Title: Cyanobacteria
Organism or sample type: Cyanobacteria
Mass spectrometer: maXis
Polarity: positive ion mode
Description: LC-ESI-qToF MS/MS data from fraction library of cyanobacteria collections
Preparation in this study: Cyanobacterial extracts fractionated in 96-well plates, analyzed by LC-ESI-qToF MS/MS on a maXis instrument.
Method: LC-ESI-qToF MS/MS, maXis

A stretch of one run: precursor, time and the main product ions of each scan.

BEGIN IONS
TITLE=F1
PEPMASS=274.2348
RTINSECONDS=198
110.8855 82
142.0756 75
143.1044 90
147.1190 78
161.0631 100
163.0794 83
171.0384 73
183.0698 88
185.0701 88
187.1085 87
188.0924 90
188.7724 88
204.9893 83
212.0142 72
217.1234 82
229.1327 98
244.7538 80
255.1785 72
END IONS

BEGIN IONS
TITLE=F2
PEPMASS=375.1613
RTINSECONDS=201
145.1056 27
191.1022 41
193.0827 26
220.9303 21
243.1387 43
246.1529 22
290.1505 20
294.0581 26
299.1638 36
317.1741 36
343.1875 100
344.1890 51
357.2034 53
358.2097 46
359.2234 21
360.2248 27
373.1953 80
373.3225 21
END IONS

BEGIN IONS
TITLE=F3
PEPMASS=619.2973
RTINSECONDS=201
133.0879 17
142.0870 21
146.0960 9
148.1124 100
149.1158 34
289.1899 97
289.2364 10
290.1953 19
313.2643 12
319.2336 9
338.1660 16
414.9724 9
416.2858 12
425.1633 11
445.2844 12
452.8349 14
599.2449 12
617.3152 11
END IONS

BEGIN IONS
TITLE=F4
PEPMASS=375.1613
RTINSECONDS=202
191.1045 39
192.1095 18
193.0847 15
232.1389 17
243.1311 20
249.1126 16
257.1472 20
277.1411 19
287.1566 33
290.1838 15
305.1736 15
325.1804 14
343.1859 27
344.1924 29
357.2081 27
358.2048 15
372.2072 21
373.1992 100
END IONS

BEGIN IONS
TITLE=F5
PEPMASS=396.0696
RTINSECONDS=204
105.0710 100
113.0180 42
141.0450 68
143.0440 46
169.1076 44
170.0728 88
172.0709 61
172.1511 44
175.1559 44
177.0544 44
214.1371 42
240.0634 47
303.1882 45
321.0746 42
321.1708 76
353.1054 52
356.2285 45
370.1059 45
END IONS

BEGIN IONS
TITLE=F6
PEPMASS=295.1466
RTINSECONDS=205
103.0563 20
115.1240 20
119.0878 17
126.0615 18
149.0244 17
157.1028 18
160.1327 100
165.1285 22
189.0895 22
201.1646 21
202.0969 25
211.0532 17
226.1724 21
230.7648 21
257.2459 40
263.1119 17
293.2078 20
293.2428 88
END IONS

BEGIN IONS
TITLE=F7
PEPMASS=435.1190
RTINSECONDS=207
105.0731 37
140.0359 20
206.0500 31
207.0570 35
208.0456 28
233.1707 23
322.0883 22
323.0844 27
353.1164 27
354.1185 55
355.1104 100
355.1861 23
387.1357 22
408.1307 19
416.2584 23
432.0853 37
433.0847 33
433.2567 54
END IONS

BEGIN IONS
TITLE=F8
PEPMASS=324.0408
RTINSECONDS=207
105.0710 11
115.1131 9
128.1521 9
137.0033 9
143.0748 19
144.0840 9
159.1142 9
181.0210 10
213.1568 10
245.0785 100
246.0827 36
256.1037 9
288.1074 12
304.2895 9
310.0784 10
322.0882 12
322.1725 22
322.2429 9
END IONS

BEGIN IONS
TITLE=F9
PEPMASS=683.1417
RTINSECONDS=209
130.0804 5
221.0276 5
245.0802 4
257.1935 4
321.0856 56
322.0870 7
323.0840 16
349.1654 5
351.1162 4
353.1140 100
354.1140 20
355.1101 28
355.1886 13
356.1135 7
359.2140 6
516.1316 4
638.1933 4
681.4253 8
END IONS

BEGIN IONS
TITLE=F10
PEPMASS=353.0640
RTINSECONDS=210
321.0875 100
322.0905 16
323.0843 27
324.0874 4
END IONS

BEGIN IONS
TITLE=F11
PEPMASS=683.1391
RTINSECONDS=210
301.1018 3
321.0865 44
322.0887 9
323.0842 15
324.0851 4
353.1132 100
354.1146 17
355.1107 21
356.1127 6
357.1162 2
357.2025 5
359.2155 3
END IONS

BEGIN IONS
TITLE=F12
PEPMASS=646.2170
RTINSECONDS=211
145.0649 12
161.1284 13
193.0940 12
217.0848 14
315.1938 18
317.1411 23
329.1787 12
353.1121 12
398.2467 13
519.2970 13
541.2799 13
594.2421 14
596.2644 17
597.7881 13
628.2956 100
629.3055 27
630.2940 51
631.3114 35
END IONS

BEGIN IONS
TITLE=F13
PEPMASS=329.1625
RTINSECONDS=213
121.0433 29
154.9478 30
157.1051 30
169.1048 32
172.1222 35
184.0938 30
203.1446 47
229.1292 30
239.1483 34
247.1341 32
268.2292 30
279.2303 32
283.0938 30
311.1646 39
311.2708 30
315.1054 34
327.1342 33
327.1936 100
END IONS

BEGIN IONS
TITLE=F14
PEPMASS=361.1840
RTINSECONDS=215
98.9985 12
141.0486 15
191.1072 34
209.1166 49
243.1724 13
285.2180 16
303.1945 14
322.0870 25
323.1017 14
324.0834 40
325.0833 23
326.0791 22
328.1182 17
329.2095 100
343.2275 23
344.2327 15
358.1997 17
359.2181 59
END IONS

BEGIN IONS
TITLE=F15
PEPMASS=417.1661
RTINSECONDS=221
131.0876 45
195.1200 51
213.0517 45
291.1629 61
302.1455 51
303.1688 49
303.2658 48
339.1877 77
340.2056 66
343.2159 55
354.2960 54
355.2329 46
380.0930 48
383.1890 71
385.1962 73
400.2201 100
415.1460 51
415.2099 51
END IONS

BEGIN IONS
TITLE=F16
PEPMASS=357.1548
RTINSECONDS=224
115.1215 61
133.1138 55
149.1017 55
153.0636 64
161.0852 55
200.0902 72
245.1297 68
258.1931 69
282.1539 56
299.2014 65
313.1902 61
315.1614 57
328.1970 61
337.2594 100
340.2220 59
341.0520 62
348.1436 72
355.2325 70
END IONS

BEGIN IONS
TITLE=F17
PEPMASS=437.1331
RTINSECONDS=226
101.0659 37
172.0904 30
172.1243 31
187.1022 33
210.0602 44
214.1188 30
257.1899 30
264.8210 32
304.1603 33
364.8409 30
375.7104 30
380.6593 32
395.1939 31
401.3606 34
406.7480 40
408.2140 33
434.2846 60
435.3012 100
END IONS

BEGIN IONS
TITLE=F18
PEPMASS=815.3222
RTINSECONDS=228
131.1205 6
201.0255 6
303.1824 6
306.1205 7
340.1848 6
341.2058 6
396.9282 6
397.2058 6
399.1497 12
400.1519 6
403.3616 13
406.2705 7
431.3839 6
437.1936 100
438.1953 30
473.3056 9
726.2729 6
803.8984 7
END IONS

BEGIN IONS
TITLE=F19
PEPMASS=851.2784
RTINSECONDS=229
185.1368 7
203.1128 7
229.1255 5
237.0201 6
264.1090 6
427.1953 6
433.9208 6
434.2887 8
436.1328 6
437.1960 100
438.1936 15
439.1945 12
440.2395 6
459.2607 6
475.2035 7
503.2077 7
595.2252 6
848.4389 6
END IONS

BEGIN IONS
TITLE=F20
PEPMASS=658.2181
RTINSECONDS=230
116.0689 11
230.1531 15
274.1447 14
292.1121 19
310.1144 12
572.3112 11
608.2738 100
609.2773 20
610.2681 16
624.2680 36
625.2751 18
626.2664 20
628.2971 10
640.2996 86
641.3035 41
642.2982 31
643.3027 17
656.2993 14
END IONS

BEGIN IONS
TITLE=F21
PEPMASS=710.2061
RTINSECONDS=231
227.1325 60
232.1436 53
260.1878 55
316.1713 54
324.1925 77
352.1036 54
359.2180 100
395.2958 61
420.1787 57
519.2987 54
554.2252 54
590.8968 61
651.2885 80
674.3033 78
678.4713 64
693.2860 64
694.2982 73
707.4269 66
END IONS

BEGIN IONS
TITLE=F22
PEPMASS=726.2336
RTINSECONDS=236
277.1122 74
335.1584 35
349.1425 34
349.1758 76
367.1817 100
368.1916 41
379.1841 37
407.1976 43
462.2217 40
508.2192 37
552.2504 80
646.3320 31
647.3345 33
648.3307 37
682.2933 58
683.3088 42
690.3565 87
723.4128 33
END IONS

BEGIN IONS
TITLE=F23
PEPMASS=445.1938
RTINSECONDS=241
107.9730 12
114.1009 11
118.0192 13
157.0991 13
173.1333 17
251.1564 11
318.9233 11
324.2003 19
354.0708 11
364.3961 12
383.2216 59
384.2156 36
385.2317 100
386.2383 24
393.2460 13
406.6755 13
442.3010 15
443.2419 51
END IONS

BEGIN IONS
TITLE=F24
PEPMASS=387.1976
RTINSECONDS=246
93.0731 20
128.0208 26
143.0891 21
149.0186 26
150.1356 20
153.0877 20
167.0369 35
205.0866 24
219.0946 22
225.0533 20
241.1917 23
327.2256 75
349.1679 20
368.2878 21
382.2519 20
385.1555 27
385.2315 100
385.2872 25
END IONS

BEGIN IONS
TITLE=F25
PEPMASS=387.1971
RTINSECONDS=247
176.1150 12
219.0851 12
227.1090 13
248.9697 14
253.0488 12
267.8830 13
280.0846 13
291.1913 13
291.2661 16
302.1411 13
311.0592 11
324.2111 13
327.2268 26
329.1596 11
343.1491 11
345.8376 17
385.2334 100
385.2978 18
END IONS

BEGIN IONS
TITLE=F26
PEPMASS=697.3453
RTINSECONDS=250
100.1124 5
245.1244 5
293.1785 6
306.1836 8
324.1946 6
346.1744 100
347.1748 25
359.2146 6
360.2162 6
385.2350 6
399.2558 5
408.2553 6
579.3632 6
589.3738 6
598.3845 8
598.9318 6
679.9451 5
688.9387 8
END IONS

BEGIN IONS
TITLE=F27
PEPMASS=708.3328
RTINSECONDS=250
123.1253 13
237.1617 13
344.2236 12
345.2385 18
346.2570 11
370.0864 10
385.2354 19
386.2390 12
404.2249 11
473.7357 11
674.9138 14
689.9457 12
694.3848 11
696.4371 11
698.9591 11
705.4301 62
705.9274 100
706.4270 48
END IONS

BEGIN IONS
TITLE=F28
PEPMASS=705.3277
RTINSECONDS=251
147.1283 19
233.1160 22
343.2192 18
345.2404 41
346.2432 25
362.1439 21
385.2341 100
386.2441 55
387.2435 25
438.1934 18
573.2825 19
651.3351 21
674.3918 21
684.3928 18
696.9144 19
697.0614 18
698.4542 26
705.3259 22
END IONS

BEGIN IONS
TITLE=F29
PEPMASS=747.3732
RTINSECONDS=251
105.0697 3
159.1192 3
213.1684 3
227.1817 3
269.0967 3
325.2107 14
326.2238 3
341.8062 4
384.9972 3
385.2355 100
386.2386 33
386.2859 3
387.2401 7
552.7368 3
700.3643 4
709.4241 3
738.3956 4
745.4683 3
END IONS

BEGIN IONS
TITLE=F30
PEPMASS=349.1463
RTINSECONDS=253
125.0919 49
144.0917 63
159.1147 48
170.1015 100
178.1234 54
213.1663 49
263.1287 49
273.1932 47
281.0864 47
291.1458 48
291.1832 57
294.1855 69
304.2316 46
306.3105 48
308.9139 50
311.1289 50
335.2144 50
347.2552 86
END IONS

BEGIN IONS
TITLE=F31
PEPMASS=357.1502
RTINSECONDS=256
102.0938 69
179.1056 68
189.0855 66
206.1522 76
228.1444 66
242.0950 100
245.2350 77
251.1311 73
261.2292 65
264.1542 84
288.9278 66
322.3118 84
324.1398 81
332.2174 71
338.1405 71
339.2061 81
343.2196 69
355.1886 87
END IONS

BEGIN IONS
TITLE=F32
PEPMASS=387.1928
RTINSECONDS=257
115.0542 18
119.0691 17
126.0891 18
133.0852 18
147.1102 17
288.1331 17
324.0677 18
327.2282 100
328.2303 49
329.2303 17
343.1381 17
350.2624 19
353.1618 17
358.1976 17
385.1407 21
385.2031 19
385.2329 41
387.1966 17
END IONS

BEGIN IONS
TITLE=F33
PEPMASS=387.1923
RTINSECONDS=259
149.1419 22
165.1296 30
186.1256 20
204.1969 20
222.1226 24
230.9749 28
255.1672 20
295.2559 20
303.1891 24
308.9711 20
327.2299 100
328.2311 62
328.9322 19
329.2318 24
337.1639 20
347.2008 21
385.2336 41
385.3259 27
END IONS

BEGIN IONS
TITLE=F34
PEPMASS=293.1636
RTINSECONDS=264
99.0792 79
102.0953 49
150.1458 53
151.9702 56
160.1349 74
161.1330 75
162.0134 68
165.0924 49
198.9665 50
206.9570 54
212.9915 54
219.1097 53
227.1011 53
257.9673 50
269.9010 50
273.2144 81
275.1977 80
291.1953 100
END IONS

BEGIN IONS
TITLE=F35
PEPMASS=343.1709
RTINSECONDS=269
101.0078 30
147.9452 33
167.9762 26
169.0998 28
212.8930 34
215.1022 31
218.1685 29
259.1578 29
263.1933 30
266.1227 31
273.0321 30
285.2450 31
297.2687 29
305.1419 28
307.1995 27
327.2025 29
341.2128 100
341.3116 36
END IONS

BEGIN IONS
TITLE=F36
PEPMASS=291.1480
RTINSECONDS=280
140.1251 46
141.1137 48
142.1206 34
144.1029 32
151.0786 32
154.9452 30
160.1353 64
161.1333 42
170.1387 36
173.0658 33
205.0835 31
205.1234 35
219.1214 34
273.2181 100
274.2214 57
289.1304 34
289.1765 37
289.2103 46
END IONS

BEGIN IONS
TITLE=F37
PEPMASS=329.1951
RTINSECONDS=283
131.0844 15
133.1023 15
145.1018 12
158.1093 9
159.1175 25
160.1258 12
169.0739 9
171.1158 14
173.1325 29
185.1316 28
187.1455 10
199.1456 13
212.1492 10
213.1669 21
214.1661 15
262.0936 9
269.2285 100
285.1206 10
END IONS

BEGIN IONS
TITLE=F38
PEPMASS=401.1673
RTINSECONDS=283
135.0121 17
156.0941 16
159.0463 21
164.1555 17
187.1600 34
204.1188 17
217.1379 16
227.0952 20
321.2620 19
325.2142 38
328.2169 19
341.2078 100
342.2123 43
346.2470 17
358.2343 17
382.9211 20
385.2339 34
399.3192 16
END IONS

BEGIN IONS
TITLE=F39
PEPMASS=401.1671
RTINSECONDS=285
169.0984 17
189.1578 11
269.1562 8
288.1623 11
293.1012 9
298.2274 9
325.2116 16
327.2337 21
341.2084 100
342.2147 28
343.2214 14
371.2220 15
385.2371 19
385.3545 8
386.2399 16
393.2059 8
399.1425 9
399.6584 10
END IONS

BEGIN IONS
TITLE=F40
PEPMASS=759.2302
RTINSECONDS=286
155.1236 44
172.0235 89
188.0266 100
338.0502 73
376.2493 56
377.1735 46
385.2280 59
396.0860 52
408.1260 49
446.1701 58
458.1802 58
474.1760 84
478.1917 42
490.1978 51
508.2131 68
524.2075 58
526.2139 42
741.3357 41
END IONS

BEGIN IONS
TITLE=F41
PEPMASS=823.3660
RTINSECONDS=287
163.1109 11
215.1371 11
325.2122 13
327.2320 11
341.2101 17
343.2232 21
385.2384 20
386.2409 15
401.2230 30
403.2451 100
404.2463 32
405.2648 12
419.2449 13
443.2371 30
445.2490 11
537.1481 12
819.3544 12
821.2729 14
END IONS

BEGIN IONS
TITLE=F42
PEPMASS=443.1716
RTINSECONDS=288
301.2163 2
323.1979 7
324.1990 3
383.2201 100
384.2234 22
385.2252 5
401.1907 3
401.2314 6
END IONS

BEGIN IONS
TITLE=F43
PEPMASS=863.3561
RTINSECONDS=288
323.1966 7
383.2188 68
384.2218 15
385.2304 4
401.2277 4
442.0638 5
443.2401 100
444.0728 4
444.2439 26
445.2487 2
446.0828 3
446.2506 2
461.2487 7
462.2513 2
END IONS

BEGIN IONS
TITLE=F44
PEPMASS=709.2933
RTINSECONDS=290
201.1254 5
286.0867 5
289.1549 32
290.1613 7
291.1929 100
291.2617 5
292.1971 20
293.2176 8
302.2153 5
319.2348 6
383.2176 31
384.2210 10
419.2057 5
435.7137 5
443.2388 42
444.2382 14
445.2404 5
445.3019 5
END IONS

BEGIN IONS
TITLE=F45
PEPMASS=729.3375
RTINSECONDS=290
73.9334 2
119.0899 2
149.0937 4
165.0956 2
301.2197 2
307.1573 2
309.2045 50
310.2081 13
311.1991 7
323.1977 12
324.2065 4
380.2124 2
383.2205 45
384.2217 12
443.2400 100
444.2423 20
445.2485 4
461.2498 6
END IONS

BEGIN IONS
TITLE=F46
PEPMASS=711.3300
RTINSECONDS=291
121.1091 3
161.0909 3
218.9986 3
289.1482 12
290.1497 5
291.1933 100
292.1964 24
293.1033 4
323.2007 5
383.2149 17
384.2235 5
429.2590 4
443.2409 28
444.2466 5
461.2530 6
520.0549 3
665.2689 5
709.4651 4
END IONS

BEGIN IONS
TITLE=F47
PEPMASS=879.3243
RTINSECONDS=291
205.1726 7
213.0939 11
216.0668 8
262.9842 7
307.1666 8
325.1689 18
343.1767 11
439.2560 7
441.8411 7
443.2433 9
455.3090 14
459.2128 100
459.3345 8
460.2155 44
461.2122 9
479.2798 7
593.3717 15
594.3771 8
END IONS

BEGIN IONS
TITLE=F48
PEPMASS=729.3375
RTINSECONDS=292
161.1239 5
185.1301 5
309.2036 54
310.2060 15
311.1993 8
323.1995 7
324.1965 12
359.3136 7
383.2203 68
384.2193 14
385.2255 10
442.0482 11
443.2396 100
444.2431 49
445.2433 13
461.2560 8
545.3019 6
614.0058 6
END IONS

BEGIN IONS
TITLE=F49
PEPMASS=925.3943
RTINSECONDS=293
209.1218 11
313.1807 24
314.1797 13
320.1896 13
325.1613 11
332.1882 13
343.1900 10
383.2159 13
397.1591 10
443.2412 10
453.9582 12
732.3665 11
790.9954 10
880.5124 13
896.5608 16
897.4606 10
922.0054 100
923.0085 56
END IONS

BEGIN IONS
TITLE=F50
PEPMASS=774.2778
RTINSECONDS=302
121.1073 81
173.0619 95
259.1401 78
297.2396 83
322.1661 86
390.2036 76
395.1880 76
413.2601 83
413.3297 90
466.9282 81
522.2645 89
550.3986 76
556.2925 81
564.2742 83
669.7245 79
756.3735 100
770.4694 94
774.2850 98
END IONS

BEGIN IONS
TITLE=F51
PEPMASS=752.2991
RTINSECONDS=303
128.0671 36
134.0945 44
162.0899 54
190.0938 65
191.0941 32
225.1579 38
237.1256 32
253.1550 100
259.1434 43
346.2499 31
350.1484 31
367.2370 31
403.2267 42
443.2325 32
453.2496 38
500.2831 51
524.2900 31
567.6685 35
END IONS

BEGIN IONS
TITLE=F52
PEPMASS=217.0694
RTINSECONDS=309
105.0740 71
109.1013 60
128.9873 61
134.9551 50
144.0584 76
149.1367 56
156.9389 54
169.0205 63
181.1240 54
215.0930 63
215.1150 100
END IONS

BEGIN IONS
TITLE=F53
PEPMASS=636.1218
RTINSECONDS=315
147.0809 55
163.1462 72
177.1057 45
178.9908 49
181.0410 47
234.0225 70
296.1223 53
327.2321 48
362.9265 49
384.0887 44
408.1597 47
473.2187 47
480.8926 44
538.1945 62
600.1954 91
618.2181 100
619.2311 53
633.3616 66
END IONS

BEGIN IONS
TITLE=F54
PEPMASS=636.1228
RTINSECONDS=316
173.0224 38
195.1774 40
234.0211 67
235.0236 40
239.0325 42
265.0456 45
277.0802 66
359.1600 53
377.1699 65
488.1027 39
568.8869 39
586.1866 63
593.3528 39
618.2167 100
619.2256 39
620.2166 50
623.3759 39
634.4382 47
END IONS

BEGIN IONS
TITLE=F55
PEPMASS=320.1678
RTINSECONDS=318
111.0428 53
139.0735 60
173.0959 59
188.1316 69
200.1091 52
205.9294 74
209.2318 62
219.1201 52
241.1270 56
255.1931 59
271.1007 59
273.1489 52
275.2048 57
276.9735 63
295.0721 52
301.2219 52
317.2156 60
318.2186 100
END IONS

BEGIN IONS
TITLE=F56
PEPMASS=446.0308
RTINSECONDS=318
152.0669 15
177.9674 16
194.0506 17
214.1270 15
219.0789 17
226.0246 18
270.2332 16
294.9594 17
350.9307 16
363.9081 19
382.2699 15
385.7245 20
410.1277 100
411.2362 16
412.1203 33
413.1225 19
426.1498 18
431.3327 17
END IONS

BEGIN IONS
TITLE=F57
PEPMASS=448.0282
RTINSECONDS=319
195.0053 5
293.1579 5
301.1495 5
303.1728 5
374.1633 5
379.1952 6
383.2277 5
410.1260 43
411.1332 10
412.1237 18
413.1225 11
414.1281 6
415.1339 6
444.0707 5
445.1112 5
445.3787 7
446.1041 100
446.2369 6
END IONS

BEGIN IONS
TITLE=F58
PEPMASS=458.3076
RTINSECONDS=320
98.1060 29
132.9633 32
143.0549 38
162.1109 29
175.0178 56
177.0036 32
193.0212 31
195.0176 63
234.0463 49
235.0483 30
236.0368 41
266.0531 33
279.0649 35
295.0278 35
301.0355 38
424.0215 100
426.0229 67
456.0526 32
END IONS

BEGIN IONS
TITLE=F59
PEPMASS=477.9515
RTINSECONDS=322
153.0721 5
157.0762 5
174.1419 5
215.1268 5
289.0500 5
301.1769 5
310.9161 4
313.2149 4
379.1368 4
389.2298 5
393.3023 6
429.1864 5
440.0582 6
441.7589 4
460.2421 4
467.7626 4
476.0313 100
476.2831 8
END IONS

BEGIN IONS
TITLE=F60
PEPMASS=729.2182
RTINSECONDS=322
140.1152 44
172.0244 63
277.0771 100
297.1744 56
320.2226 44
333.1327 44
345.1428 47
360.1335 43
363.1555 83
402.0525 43
461.2016 46
519.9705 48
579.2233 44
615.3020 57
662.2927 42
663.2916 53
693.3082 44
695.3652 48
END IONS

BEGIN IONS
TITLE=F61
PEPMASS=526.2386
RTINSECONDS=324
127.0759 48
132.9930 58
164.9249 56
168.1086 61
190.1346 54
203.1774 47
226.9557 56
308.1255 47
326.1532 51
356.2213 65
377.1905 56
392.0179 63
397.2672 49
408.3033 70
451.2982 100
451.7640 53
459.1271 55
522.7918 49
END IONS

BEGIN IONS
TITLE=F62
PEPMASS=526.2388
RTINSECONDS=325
128.9648 39
147.1214 39
161.1407 48
190.0817 40
211.1009 39
225.0951 39
244.8769 36
308.1173 37
362.0580 38
377.1982 45
407.3000 63
408.3246 39
409.2478 36
414.2604 36
427.3911 37
446.0864 37
451.2942 100
523.3007 42
END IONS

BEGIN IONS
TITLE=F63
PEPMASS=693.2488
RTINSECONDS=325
242.1508 80
285.1559 64
289.9268 69
299.1396 61
386.1544 77
416.1741 61
432.2133 62
439.9249 69
449.2512 60
476.6956 55
479.2011 55
488.3565 78
536.0963 65
543.1635 76
546.3001 100
547.2891 72
555.2498 60
636.0987 55
END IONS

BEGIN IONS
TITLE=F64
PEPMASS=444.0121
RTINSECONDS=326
183.9685 17
190.0716 18
227.1808 16
245.8964 17
270.0666 15
372.1435 48
379.1867 21
389.7563 19
391.9592 15
408.1132 57
409.1198 30
410.1020 33
412.1070 19
425.3084 16
441.7719 22
442.0746 100
442.2362 17
442.2890 20
END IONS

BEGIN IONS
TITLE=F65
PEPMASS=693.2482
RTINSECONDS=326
131.0833 39
161.0967 41
219.0937 35
242.0798 34
269.3118 36
271.0845 38
275.1224 34
309.1502 36
338.2513 36
431.2360 49
447.0823 34
505.7054 36
546.2939 100
562.2866 34
613.2834 35
652.4219 38
667.3827 35
691.3472 51
END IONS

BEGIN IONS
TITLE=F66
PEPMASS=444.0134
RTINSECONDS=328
160.1007 11
175.1408 10
186.0905 9
198.7801 10
258.1196 10
286.1921 11
313.7085 10
319.9275 10
372.1335 14
373.1435 12
381.2517 10
401.8415 11
408.1120 100
410.1085 16
412.2425 11
440.9025 10
442.0660 25
442.3083 24
END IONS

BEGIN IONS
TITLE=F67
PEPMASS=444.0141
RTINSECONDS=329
123.1170 10
150.0519 10
159.0776 11
174.9911 9
205.1107 9
221.1927 13
243.8195 9
252.0750 10
289.2159 10
384.2254 12
408.1093 32
410.1121 9
422.3181 12
430.2467 11
439.7708 10
441.0530 15
442.0530 100
442.3179 10
END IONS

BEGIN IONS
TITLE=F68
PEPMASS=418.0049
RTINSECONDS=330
157.0403 81
159.0366 22
190.0755 18
193.1017 27
198.0645 27
198.9797 13
229.0801 22
249.0263 18
263.0372 21
279.0438 12
301.0074 14
327.0069 14
376.0632 13
386.0483 100
387.0512 22
388.0446 82
390.6720 13
411.6971 12
END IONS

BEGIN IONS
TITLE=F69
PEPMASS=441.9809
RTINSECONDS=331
90.9779 4
164.1109 2
186.0117 2
193.1565 2
205.1621 3
212.1084 2
221.1484 3
261.1911 3
272.8170 2
318.1930 3
352.7672 3
398.7244 3
399.1417 2
404.0862 2
422.2977 3
429.2446 2
440.0565 100
440.2635 3
END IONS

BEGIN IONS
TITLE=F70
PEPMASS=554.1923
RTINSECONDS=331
91.0576 33
136.0672 26
144.1064 24
156.0903 25
195.9986 24
198.1186 22
206.1208 36
207.0715 40
239.7512 23
293.1473 52
294.1556 47
307.1245 100
323.1188 49
353.2495 23
365.2090 24
393.1998 34
441.6548 27
499.8297 25
END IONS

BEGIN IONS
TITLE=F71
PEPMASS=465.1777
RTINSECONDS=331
111.0445 100
112.0769 42
129.0734 39
141.0652 40
194.9996 65
234.0529 41
238.9324 39
243.1397 34
283.2309 33
379.1992 37
387.2347 36
389.2656 35
392.2430 36
399.2093 36
430.0868 51
450.1927 38
461.2106 34
463.2768 34
END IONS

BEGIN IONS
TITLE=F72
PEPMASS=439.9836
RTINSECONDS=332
210.0905 46
226.9530 39
227.0369 40
227.1659 44
235.9308 47
242.0767 39
273.1852 39
275.2809 44
276.1068 48
308.7694 39
344.1798 59
361.9372 42
371.1696 40
381.1970 40
397.2596 45
411.0434 41
422.2789 39
438.2438 100
END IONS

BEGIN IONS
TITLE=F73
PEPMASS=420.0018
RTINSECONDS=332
156.0575 21
157.0425 63
158.0488 13
159.0384 18
191.0839 16
192.0922 20
198.0681 28
221.0915 14
227.0629 14
228.0740 13
299.0141 17
376.0651 16
386.0477 76
387.0453 22
388.0445 100
389.0538 23
390.0442 24
418.0291 16
END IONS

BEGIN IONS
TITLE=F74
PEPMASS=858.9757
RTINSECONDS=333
195.1026 3
301.1012 2
316.2616 2
372.1187 2
436.3244 3
437.0379 3
440.0542 100
441.0578 17
441.1516 3
442.0526 67
442.2321 2
443.0576 17
444.0508 29
445.0500 9
445.0862 3
592.3702 3
758.7837 3
783.2753 3
END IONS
